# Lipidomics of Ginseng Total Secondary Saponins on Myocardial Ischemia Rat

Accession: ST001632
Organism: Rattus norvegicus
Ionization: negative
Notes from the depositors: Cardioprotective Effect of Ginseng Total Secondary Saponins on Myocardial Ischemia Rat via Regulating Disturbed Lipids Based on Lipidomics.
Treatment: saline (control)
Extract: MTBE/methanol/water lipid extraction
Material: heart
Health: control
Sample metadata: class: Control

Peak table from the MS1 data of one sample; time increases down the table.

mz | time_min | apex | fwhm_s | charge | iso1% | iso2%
562.316 | 7.01 | 1.1e4 | 11 | 1 | 31 | -
791.491 | 7.01 | 5.8e3 | 31 | - | - | -
904.575 | 7.01 | 3.6e3 | 24 | - | - | -
800.157 | 7.01 | 2.9e3 | 17 | - | - | -
651.271 | 7.03 | 2.8e3 | 13 | - | - | -
805.410 | 7.03 | 2.6e3 | 25 | - | - | -
630.303 | 7.05 | 3.0e3 | 9 | - | - | -
663.276 | 7.07 | 1.3e4 | 7 | 1 | 31 | -
987.680 | 7.07 | 5.4e3 | 7 | 1 | 53 | -
522.263 | 7.07 | 3.2e3 | 15 | - | - | -
1100.765 | 7.09 | 3.2e3 | 4 | - | - | -
627.409 | 7.09 | 3.2e3 | 16 | - | - | -
722.292 | 7.09 | 1.2e3 | 5 | - | - | -
715.471 | 7.10 | 9.8e3 | 26 | - | - | -
619.077 | 7.10 | 8.5e2 | 8 | - | - | -
755.264 | 7.12 | 1.4e4 | 8 | 1 | 33 | -
619.266 | 7.12 | 5.5e3 | 7 | - | - | -
939.643 | 7.12 | 5.1e3 | 21 | - | - | -
712.287 | 7.12 | 2.9e3 | 9 | - | - | -
619.310 | 7.12 | 2.7e3 | 9 | - | - | -
619.340 | 7.12 | 1.8e3 | 4 | - | - | -
619.304 | 7.12 | 1.7e3 | 5 | - | - | -
619.233 | 7.12 | 1.3e3 | 16 | - | - | -
619.394 | 7.12 | 9.5e2 | 5 | - | - | -
827.562 | 7.14 | 1.4e4 | 26 | - | - | -
618.318 | 7.14 | 6.9e3 | 8 | 1 | 35 | 37
619.270 | 7.14 | 4.6e3 | 9 | - | - | -
474.263 | 7.14 | 3.1e3 | 11 | - | - | -
619.253 | 7.14 | 2.8e3 | 5 | - | - | -
677.247 | 7.14 | 2.3e3 | 7 | - | - | -
426.788 | 7.16 | 1.9e3 | 43 | - | - | -
520.268 | 7.18 | 1.3e4 | 8 | 1 | 23 | -
590.250 | 7.18 | 9.2e3 | 7 | - | - | -
627.270 | 7.18 | 7.5e3 | 16 | - | - | -
499.267 | 7.18 | 5.7e3 | 4 | - | - | -
636.255 | 7.18 | 4.9e3 | 5 | - | - | -
542.251 | 7.18 | 3.8e3 | 7 | - | - | -
658.237 | 7.18 | 3.4e3 | 8 | - | - | -
736.480 | 7.18 | 2.7e3 | 30 | - | - | -
905.579 | 7.18 | 1.9e3 | 23 | - | - | -
566.251 | 7.19 | 1.3e4 | 9 | 1 | 23 | 10
634.237 | 7.19 | 4.9e3 | 8 | - | - | -
727.335 | 7.19 | 4.2e3 | 5 | - | - | -
949.672 | 7.19 | 3.5e3 | 26 | 1 | 59 | -
685.274 | 7.19 | 1.6e3 | 5 | - | - | -
413.279 | 7.19 | 1.5e3 | 5 | - | - | -
663.291 | 7.21 | 7.1e3 | 11 | 1 | 26 | -
612.256 | 7.21 | 4.2e3 | 7 | - | - | -
792.494 | 7.21 | 2.7e3 | 26 | - | - | -
450.262 | 7.21 | 2.6e3 | 13 | - | - | -
849.565 | 7.21 | 2.3e3 | 25 | - | - | -
829.559 | 7.23 | 4.0e3 | 26 | - | - | -
940.646 | 7.23 | 2.4e3 | 19 | - | - | -
601.244 | 7.23 | 2.1e3 | 9 | - | - | -
663.276 | 7.25 | 1.2e4 | 7 | 1 | 32 | -
823.252 | 7.27 | 4.2e3 | 5 | - | - | -
689.282 | 7.27 | 3.9e3 | 7 | - | - | -
731.264 | 7.27 | 3.1e3 | 10 | - | - | -
704.266 | 7.27 | 2.6e3 | 7 | - | - | -
645.304 | 7.30 | 5.7e3 | 10 | - | - | -
469.236 | 7.30 | 5.6e3 | 5 | - | - | -
568.258 | 7.30 | 5.4e3 | 8 | - | - | -
544.351 | 7.30 | 1.5e3 | 9 | - | - | -
1102.760 | 7.32 | 1.5e4 | 8 | 1 | 58 | 19
606.302 | 7.32 | 9.4e3 | 8 | 1 | 24 | -
686.331 | 7.32 | 2.4e3 | 7 | - | - | -
1102.723 | 7.32 | 2.0e3 | 5 | - | - | -
520.268 | 7.34 | 9.3e3 | 5 | - | - | -
501.239 | 7.34 | 5.7e3 | 7 | - | - | -
643.247 | 7.34 | 2.3e3 | 4 | - | - | -
728.337 | 7.34 | 1.5e3 | 5 | - | - | -
575.260 | 7.36 | 1.2e4 | 5 | - | - | -
625.252 | 7.36 | 4.8e3 | 13 | - | - | -
675.292 | 7.36 | 2.4e3 | 5 | - | - | -
854.501 | 7.36 | 2.1e3 | 4 | - | - | -
503.236 | 7.36 | 2.1e3 | 7 | - | - | -
1026.607 | 7.38 | 8.7e3 | 7 | 1 | 68 | -
565.324 | 7.38 | 6.8e3 | 9 | - | - | -
830.501 | 7.38 | 5.5e3 | 5 | - | - | -
724.305 | 7.38 | 3.7e3 | 7 | - | - | -
838.594 | 7.38 | 2.5e3 | 34 | - | - | -
700.305 | 7.39 | 9.7e3 | 8 | 1 | 45 | -
748.305 | 7.39 | 4.2e3 | 7 | - | - | -
1063.599 | 7.39 | 3.6e3 | 8 | - | - | -
637.337 | 7.39 | 3.5e3 | 5 | - | - | -
531.272 | 7.39 | 3.4e3 | 7 | - | - | -
570.283 | 7.41 | 7.6e3 | 6 | 1 | 49 | -
581.320 | 7.41 | 6.5e3 | 10 | - | - | -
450.263 | 7.41 | 2.9e3 | 4 | - | - | -
602.301 | 7.41 | 2.7e3 | 5 | - | - | -
648.291 | 7.41 | 2.3e3 | 10 | - | - | -
1179.664 | 7.43 | 8.7e3 | 6 | - | - | -
1120.588 | 7.43 | 3.0e3 | 4 | - | - | -
564.391 | 7.43 | 2.3e3 | 5 | - | - | -
504.309 | 7.45 | 1.2e4 | 10 | 1 | 32 | -
621.304 | 7.45 | 9.5e3 | 7 | 1 | 27 | -
1199.651 | 7.45 | 8.7e3 | 6 | - | - | -
552.309 | 7.45 | 7.6e3 | 6 | - | - | -
504.301 | 7.45 | 2.2e3 | 4 | - | - | -
694.287 | 7.45 | 1.8e3 | 7 | - | - | -
1151.650 | 7.47 | 1.1e4 | 6 | 1 | 37 | -
1175.651 | 7.47 | 9.8e3 | 5 | 1 | 48 | -
526.284 | 7.47 | 6.9e3 | 3 | - | - | -
555.272 | 7.47 | 3.8e3 | 8 | - | - | -
578.301 | 7.47 | 3.6e3 | 11 | - | - | -
565.347 | 7.47 | 2.3e3 | 5 | - | - | -
612.258 | 7.47 | 1.9e3 | 8 | - | - | -
588.341 | 7.48 | 1.1e4 | 8 | 1 | 25 | -
596.298 | 7.48 | 1.0e4 | 15 | - | - | -
588.350 | 7.48 | 8.1e3 | 9 | 1 | 25 | -
588.357 | 7.48 | 6.6e3 | 8 | 1 | 42 | -
588.290 | 7.48 | 6.5e3 | 8 | - | - | -
588.365 | 7.48 | 5.8e3 | 9 | 1 | 38 | -
588.369 | 7.48 | 5.2e3 | 8 | 1 | 43 | -
588.286 | 7.48 | 5.1e3 | 8 | - | - | -
588.378 | 7.48 | 4.8e3 | 8 | - | - | -
588.277 | 7.48 | 4.6e3 | 7 | - | - | -
588.270 | 7.48 | 4.5e3 | 7 | - | - | -
588.382 | 7.48 | 4.0e3 | 5 | - | - | -
588.260 | 7.48 | 3.7e3 | 6 | - | - | -
588.412 | 7.48 | 3.4e3 | 5 | - | - | -
588.253 | 7.48 | 3.2e3 | 6 | - | - | -
588.398 | 7.48 | 3.0e3 | 6 | - | - | -
588.206 | 7.48 | 2.9e3 | 4 | - | - | -
588.428 | 7.48 | 2.1e3 | 6 | - | - | -
588.442 | 7.48 | 2.1e3 | 8 | - | - | -
588.469 | 7.48 | 2.0e3 | 6 | - | - | -
588.166 | 7.48 | 2.0e3 | 8 | - | - | -
588.476 | 7.48 | 1.9e3 | 5 | - | - | -
1043.573 | 7.50 | 6.8e3 | 18 | 1 | 63 | -
1112.600 | 7.50 | 4.8e3 | 18 | - | - | -
605.320 | 7.50 | 3.6e3 | 11 | - | - | -
564.430 | 7.50 | 2.7e3 | 9 | - | - | -
588.609 | 7.50 | 1.6e3 | 8 | - | - | -
1068.573 | 7.52 | 3.9e3 | 6 | - | - | -
1032.556 | 7.53 | 1.3e4 | 7 | 1 | 49 | -
1135.596 | 7.53 | 1.3e4 | 6 | 1 | 34 | -
1050.605 | 7.53 | 1.1e4 | 6 | 1 | 46 | -
1071.544 | 7.53 | 9.0e3 | 7 | - | - | -
533.804 | 7.53 | 5.0e3 | 6 | - | - | -
1050.531 | 7.53 | 2.4e3 | 5 | - | - | -
597.301 | 7.55 | 3.2e3 | 8 | - | - | -
588.228 | 7.55 | 2.8e3 | 17 | - | - | -
546.283 | 7.57 | 5.6e3 | 8 | - | - | -
1019.579 | 7.57 | 3.6e3 | 14 | - | - | -
953.563 | 7.58 | 1.2e4 | 5 | 1 | 58 | -
508.276 | 7.58 | 1.2e4 | 6 | - | - | -
531.272 | 7.58 | 7.5e3 | 6 | - | - | -
654.304 | 7.58 | 7.1e3 | 10 | - | - | -
524.220 | 7.58 | 4.5e3 | 8 | - | - | -
524.328 | 7.58 | 3.4e3 | 14 | - | - | -
828.553 | 7.58 | 3.2e3 | 6 | - | - | -
572.298 | 7.60 | 1.3e4 | 7 | - | - | -
854.579 | 7.60 | 9.9e3 | 12 | - | - | -
512.781 | 7.60 | 8.2e3 | 7 | - | - | -
544.265 | 7.60 | 7.1e3 | 8 | - | - | -
500.781 | 7.60 | 7.0e3 | 5 | - | - | -
552.309 | 7.60 | 5.3e3 | 8 | - | - | -
524.351 | 7.60 | 1.8e3 | 8 | - | - | -
1023.545 | 7.62 | 1.3e4 | 7 | - | - | -
1047.544 | 7.62 | 1.2e4 | 12 | 1 | 57 | -
621.303 | 7.62 | 9.6e3 | 7 | - | - | -
1087.597 | 7.62 | 5.3e3 | 10 | 1 | 96 | -
1001.528 | 7.63 | 7.0e3 | 4 | 1 | 64 | -
570.283 | 7.63 | 5.6e3 | 9 | - | - | -
1025.530 | 7.65 | 7.2e3 | 9 | 1 | 86 | -
630.303 | 7.65 | 6.4e3 | 12 | - | - | -
521.804 | 7.65 | 5.8e3 | 7 | - | - | -
1111.597 | 7.67 | 9.7e3 | 17 | - | - | -
1002.604 | 7.67 | 9.5e3 | 7 | - | - | -
1026.603 | 7.67 | 9.5e3 | 9 | 1 | 47 | -
504.309 | 7.67 | 9.1e3 | 9 | - | - | -
1044.576 | 7.67 | 4.0e3 | 7 | - | - | -
495.234 | 7.67 | 3.9e3 | 11 | - | - | -
1083.567 | 7.68 | 9.4e3 | 11 | - | - | -
524.237 | 7.68 | 5.2e3 | 6 | - | - | -
524.223 | 7.68 | 3.3e3 | 7 | - | - | -
527.286 | 7.68 | 3.3e3 | 11 | - | - | -
524.206 | 7.68 | 3.0e3 | 12 | - | - | -
1078.540 | 7.70 | 9.9e3 | 9 | 1 | 63 | -
1107.567 | 7.70 | 7.7e3 | 7 | - | - | -
563.239 | 7.70 | 3.4e3 | 13 | - | - | -
905.495 | 7.73 | 7.9e3 | 7 | - | - | -
958.521 | 7.73 | 5.8e3 | 11 | - | - | -
1084.571 | 7.73 | 5.8e3 | 12 | - | - | -
943.480 | 7.75 | 1.0e4 | 11 | - | - | -
929.493 | 7.75 | 1.0e4 | 6 | - | - | -
934.522 | 7.75 | 7.0e3 | 8 | - | - | -
975.541 | 7.75 | 6.2e3 | 6 | - | - | -
602.256 | 7.75 | 5.8e3 | 7 | - | - | -
1023.542 | 7.76 | 1.4e4 | 8 | 1 | 62 | -
471.754 | 7.76 | 1.1e4 | 9 | - | - | -
999.541 | 7.76 | 1.0e4 | 5 | - | - | -
1059.567 | 7.76 | 8.2e3 | 8 | 1 | 87 | -
895.482 | 7.76 | 5.3e3 | 8 | - | - | -
484.256 | 7.76 | 3.7e3 | 6 | - | - | -
476.271 | 7.78 | 1.2e4 | 5 | - | - | -
920.487 | 7.78 | 1.1e4 | 10 | - | - | -
486.267 | 7.79 | 7.7e3 | 8 | - | - | -
471.235 | 7.79 | 3.2e3 | 6 | - | - | -
544.265 | 7.81 | 9.4e3 | 9 | - | - | -
459.755 | 7.81 | 8.4e3 | 10 | 2 | 54 | -
1003.687 | 7.81 | 5.0e3 | 11 | - | - | -
931.501 | 7.81 | 4.4e3 | 9 | - | - | -
1001.497 | 7.81 | 3.2e3 | 10 | - | - | -
971.608 | 7.83 | 7.2e3 | 6 | 1 | 59 | -
1125.753 | 7.83 | 6.1e3 | 9 | - | - | -
971.520 | 7.83 | 6.0e3 | 6 | - | - | -
1150.759 | 7.83 | 5.1e3 | 9 | - | - | -
1032.549 | 7.84 | 8.9e3 | 9 | - | - | -
975.556 | 7.84 | 7.0e3 | 5 | - | - | -
500.243 | 7.84 | 5.1e3 | 18 | - | - | -
483.260 | 7.84 | 4.0e3 | 9 | - | - | -
1041.601 | 7.86 | 5.1e3 | 6 | - | - | -
1016.596 | 7.87 | 1.4e4 | 6 | 1 | 48 | -
1042.562 | 7.87 | 1.2e4 | 10 | 1 | 61 | -
1046.590 | 7.87 | 5.6e3 | 5 | - | - | -
1005.545 | 7.87 | 3.3e3 | 8 | - | - | -
540.347 | 7.87 | 3.3e3 | 5 | - | - | -
1052.619 | 7.89 | 8.7e3 | 7 | - | - | -
1028.619 | 7.89 | 6.6e3 | 8 | - | - | -
977.510 | 7.89 | 4.6e3 | 10 | 1 | 86 | -
1003.528 | 7.89 | 3.4e3 | 10 | - | - | -
602.257 | 7.91 | 6.7e3 | 17 | - | - | -
954.566 | 7.92 | 7.9e3 | 15 | - | - | -
1015.548 | 7.92 | 5.3e3 | 10 | 1 | 43 | -
958.533 | 7.92 | 4.7e3 | 6 | - | - | -
658.332 | 7.92 | 3.7e3 | 6 | - | - | -
509.271 | 7.94 | 7.0e3 | 5 | - | - | -
966.660 | 7.94 | 5.1e3 | 9 | - | - | -
666.340 | 7.94 | 4.9e3 | 13 | - | - | -
546.363 | 7.94 | 4.3e3 | 7 | - | - | -
742.499 | 7.94 | 4.0e3 | 6 | - | - | -
526.275 | 7.94 | 3.9e3 | 4 | - | - | -
572.298 | 7.96 | 1.5e4 | 9 | 1 | 30 | -
509.314 | 7.96 | 4.0e3 | 7 | - | - | -
509.321 | 7.96 | 3.4e3 | 8 | - | - | -
509.327 | 7.96 | 3.2e3 | 8 | - | - | -
509.253 | 7.96 | 2.8e3 | 5 | - | - | -
662.270 | 7.96 | 2.7e3 | 7 | - | - | -
509.244 | 7.96 | 2.4e3 | 5 | - | - | -
955.579 | 7.97 | 4.6e3 | 4 | - | - | -
1058.569 | 7.99 | 8.7e3 | 4 | - | - | -
715.469 | 7.99 | 7.0e3 | 20 | - | - | -
855.582 | 7.99 | 5.4e3 | 6 | - | - | -
1041.564 | 8.01 | 8.7e3 | 7 | - | - | -
645.263 | 8.01 | 5.8e3 | 9 | - | - | -
1054.635 | 8.02 | 5.9e3 | 11 | - | - | -
1078.635 | 8.02 | 5.5e3 | 9 | - | - | -
949.670 | 8.02 | 2.1e3 | 8 | - | - | -
676.304 | 8.04 | 9.9e3 | 7 | - | - | -
1085.679 | 8.04 | 7.7e3 | 8 | 1 | 86 | -
565.254 | 8.04 | 6.3e3 | 7 | - | - | -
1109.678 | 8.04 | 5.9e3 | 7 | - | - | -
502.310 | 8.04 | 2.5e3 | 11 | - | - | -
1005.587 | 8.04 | 2.4e3 | 6 | - | - | -
723.501 | 8.06 | 1.5e4 | 6 | 1 | 40 | -
557.320 | 8.06 | 7.7e3 | 8 | - | - | -
566.322 | 8.06 | 7.1e3 | 7 | - | - | -
837.589 | 8.06 | 5.3e3 | 12 | - | - | -
509.225 | 8.06 | 2.3e3 | 7 | - | - | -
1129.664 | 8.07 | 9.2e3 | 5 | - | - | -
556.316 | 8.07 | 3.7e3 | 8 | - | - | -
1015.597 | 8.11 | 1.4e4 | 6 | 1 | 55 | -
997.625 | 8.11 | 1.2e4 | 7 | 1 | 57 | -
635.336 | 8.11 | 1.0e4 | 11 | - | - | -
1018.615 | 8.11 | 6.3e3 | 9 | - | - | -
588.252 | 8.11 | 5.3e3 | 8 | - | - | -
904.569 | 8.11 | 4.7e3 | 5 | - | - | -
541.300 | 8.11 | 2.1e3 | 10 | - | - | -
973.595 | 8.12 | 1.1e4 | 6 | 1 | 52 | -
642.340 | 8.12 | 6.8e3 | 13 | - | - | -
919.586 | 8.12 | 5.1e3 | 8 | - | - | -
828.568 | 8.12 | 2.9e3 | 12 | - | - | -
1041.612 | 8.14 | 1.4e4 | 7 | 1 | 66 | -
862.521 | 8.14 | 1.0e4 | 7 | - | - | -
955.578 | 8.14 | 8.8e3 | 6 | 1 | 86 | -
509.370 | 8.14 | 3.1e3 | 9 | - | - | -
566.292 | 8.14 | 2.4e3 | 6 | - | - | -
1037.592 | 8.16 | 1.1e4 | 10 | - | - | -
1098.623 | 8.16 | 5.6e3 | 11 | 1 | 67 | -
503.297 | 8.16 | 4.8e3 | 11 | - | - | -
566.384 | 8.16 | 2.8e3 | 7 | - | - | -
509.226 | 8.16 | 2.5e3 | 11 | - | - | -
566.282 | 8.16 | 2.2e3 | 9 | - | - | -
481.286 | 8.17 | 4.9e3 | 5 | - | - | -
919.531 | 8.19 | 1.0e4 | 6 | - | - | -
918.583 | 8.19 | 8.9e3 | 14 | - | - | -
966.658 | 8.19 | 8.0e3 | 11 | - | - | -
898.516 | 8.20 | 1.2e4 | 5 | - | - | -
955.527 | 8.22 | 1.2e4 | 6 | 1 | 61 | 24
953.559 | 8.22 | 1.0e4 | 8 | - | - | -
509.297 | 8.22 | 7.3e3 | 10 | - | - | -
897.525 | 8.24 | 9.5e3 | 7 | 1 | 42 | -
939.640 | 8.24 | 4.1e3 | 32 | - | - | -
1027.573 | 8.25 | 4.0e3 | 9 | - | - | -
502.293 | 8.27 | 1.5e4 | 15 | - | - | -
478.277 | 8.27 | 8.1e3 | 9 | - | - | -
478.797 | 8.27 | 7.4e3 | 4 | - | - | -
451.276 | 8.27 | 7.2e3 | 6 | - | - | -
423.755 | 8.27 | 6.2e3 | 6 | - | - | -
479.287 | 8.27 | 5.0e3 | 9 | - | - | -
967.662 | 8.27 | 3.7e3 | 7 | - | - | -
992.518 | 8.27 | 3.5e3 | 7 | - | - | -
903.528 | 8.29 | 4.3e3 | 7 | - | - | -
999.599 | 8.29 | 3.2e3 | 13 | - | - | -
869.492 | 8.30 | 1.0e4 | 8 | - | - | -
473.267 | 8.30 | 8.4e3 | 8 | - | - | -
499.820 | 8.30 | 4.4e3 | 10 | - | - | -
1012.586 | 8.32 | 1.2e4 | 7 | 1 | 60 | -
994.614 | 8.32 | 8.6e3 | 7 | 1 | 58 | -
566.272 | 8.32 | 2.1e3 | 5 | - | - | -
529.311 | 8.34 | 1.2e4 | 4 | - | - | -
921.525 | 8.34 | 5.2e3 | 11 | - | - | -
684.348 | 8.34 | 3.5e3 | 7 | - | - | -
567.364 | 8.34 | 2.1e3 | 8 | - | - | -
952.568 | 8.35 | 1.4e4 | 6 | 1 | 43 | -
583.335 | 8.35 | 7.2e3 | 8 | - | - | -
702.319 | 8.35 | 7.1e3 | 5 | - | - | -
1018.614 | 8.35 | 5.9e3 | 5 | - | - | -
610.334 | 8.35 | 4.3e3 | 5 | - | - | -
640.361 | 8.35 | 3.5e3 | 4 | - | - | -
716.472 | 8.35 | 2.9e3 | 9 | - | - | -
500.322 | 8.35 | 1.7e3 | 6 | - | - | -
1067.628 | 8.37 | 1.4e4 | 10 | 1 | 59 | -
714.476 | 8.37 | 9.3e3 | 28 | - | - | -
1117.644 | 8.37 | 4.5e3 | 7 | - | - | -
546.272 | 8.39 | 4.1e3 | 8 | - | - | -
999.572 | 8.39 | 2.2e3 | 6 | - | - | -
552.308 | 8.41 | 1.0e4 | 7 | - | - | -
976.567 | 8.41 | 8.1e3 | 13 | 1 | 58 | -
870.525 | 8.41 | 4.5e3 | 4 | - | - | -
682.254 | 8.41 | 3.8e3 | 12 | - | - | -
1029.591 | 8.42 | 1.3e4 | 10 | 1 | 65 | -
1017.702 | 8.42 | 5.8e3 | 8 | 1 | 54 | -
1080.555 | 8.42 | 3.6e3 | 8 | - | - | -
818.500 | 8.44 | 1.0e4 | 6 | - | - | -
526.351 | 8.44 | 9.9e3 | 6 | - | - | -
1025.657 | 8.44 | 9.1e3 | 6 | 1 | 76 | -
1015.598 | 8.44 | 9.0e3 | 7 | 1 | 59 | 29
791.489 | 8.44 | 4.6e3 | 11 | - | - | -
541.289 | 8.44 | 4.2e3 | 6 | - | - | -
959.647 | 8.44 | 3.9e3 | 5 | 1 | 62 | -
562.254 | 8.44 | 3.9e3 | 7 | - | - | -
1047.563 | 8.46 | 1.4e4 | 6 | 1 | 57 | -
914.552 | 8.46 | 1.3e4 | 7 | 1 | 58 | -
450.270 | 8.46 | 1.2e4 | 3 | - | - | -
478.797 | 8.46 | 1.1e4 | 7 | - | - | -
828.553 | 8.46 | 7.6e3 | 36 | - | - | -
1078.620 | 8.46 | 4.4e3 | 8 | - | - | -
662.278 | 8.46 | 3.4e3 | 10 | - | - | -
524.278 | 8.46 | 2.8e3 | 23 | - | - | -
536.251 | 8.46 | 2.3e3 | 5 | - | - | -
614.267 | 8.47 | 1.4e4 | 10 | 1 | 30 | -
917.599 | 8.47 | 5.0e3 | 6 | - | - | -
563.271 | 8.47 | 4.8e3 | 8 | - | - | -
970.615 | 8.47 | 4.2e3 | 13 | - | - | -
904.572 | 8.47 | 2.6e3 | 4 | - | - | -
523.282 | 8.49 | 5.8e3 | 7 | - | - | -
940.641 | 8.49 | 3.6e3 | 7 | - | - | -
684.347 | 8.49 | 2.4e3 | 5 | - | - | -
1020.629 | 8.51 | 5.7e3 | 4 | - | - | -
1018.535 | 8.51 | 4.5e3 | 8 | 1 | 66 | -
885.525 | 8.51 | 3.6e3 | 5 | - | - | -
742.498 | 8.51 | 3.6e3 | 7 | - | - | -
449.251 | 8.51 | 1.7e3 | 10 | - | - | -
873.525 | 8.52 | 5.8e3 | 6 | - | - | -
493.274 | 8.52 | 3.9e3 | 7 | - | - | -
899.509 | 8.52 | 2.7e3 | 6 | - | - | -
989.510 | 8.54 | 4.7e3 | 6 | - | - | -
594.340 | 8.54 | 3.1e3 | 5 | - | - | -
585.241 | 8.56 | 1.2e4 | 10 | 1 | 33 | 21
1127.770 | 8.56 | 8.4e3 | 7 | 1 | 51 | -
653.228 | 8.56 | 3.8e3 | 9 | - | - | -
958.614 | 8.58 | 1.0e4 | 5 | 1 | 37 | -
986.572 | 8.58 | 9.6e3 | 7 | 1 | 53 | -
548.379 | 8.58 | 7.3e3 | 8 | 1 | 32 | -
664.283 | 8.58 | 6.7e3 | 6 | - | - | -
478.285 | 8.58 | 5.0e3 | 4 | - | - | -
1065.615 | 8.58 | 4.4e3 | 3 | - | - | -
1037.655 | 8.58 | 3.8e3 | 4 | - | - | -
533.228 | 8.58 | 3.5e3 | 8 | - | - | -
500.286 | 8.59 | 1.4e4 | 4 | - | - | -
1128.637 | 8.59 | 4.7e3 | 7 | - | - | -
622.333 | 8.61 | 5.5e3 | 7 | - | - | -
1028.599 | 8.61 | 4.9e3 | 5 | 1 | 37 | -
580.362 | 8.61 | 3.9e3 | 8 | - | - | -
604.286 | 8.61 | 3.5e3 | 9 | - | - | -
564.331 | 8.61 | 2.6e3 | 31 | - | - | -
627.408 | 8.61 | 2.0e3 | 14 | - | - | -
1071.576 | 8.63 | 5.5e3 | 5 | - | - | -
971.539 | 8.63 | 3.5e3 | 7 | - | - | -
715.470 | 8.65 | 7.3e3 | 40 | - | - | -
916.569 | 8.65 | 5.7e3 | 10 | 1 | 29 | -
999.573 | 8.65 | 3.7e3 | 4 | - | - | -
660.349 | 8.65 | 3.5e3 | 7 | - | - | -
1099.612 | 8.67 | 8.2e3 | 7 | 1 | 57 | -
735.294 | 8.67 | 7.4e3 | 8 | 1 | 36 | -
620.356 | 8.67 | 4.8e3 | 7 | - | - | -
1067.624 | 8.67 | 2.6e3 | 4 | - | - | -
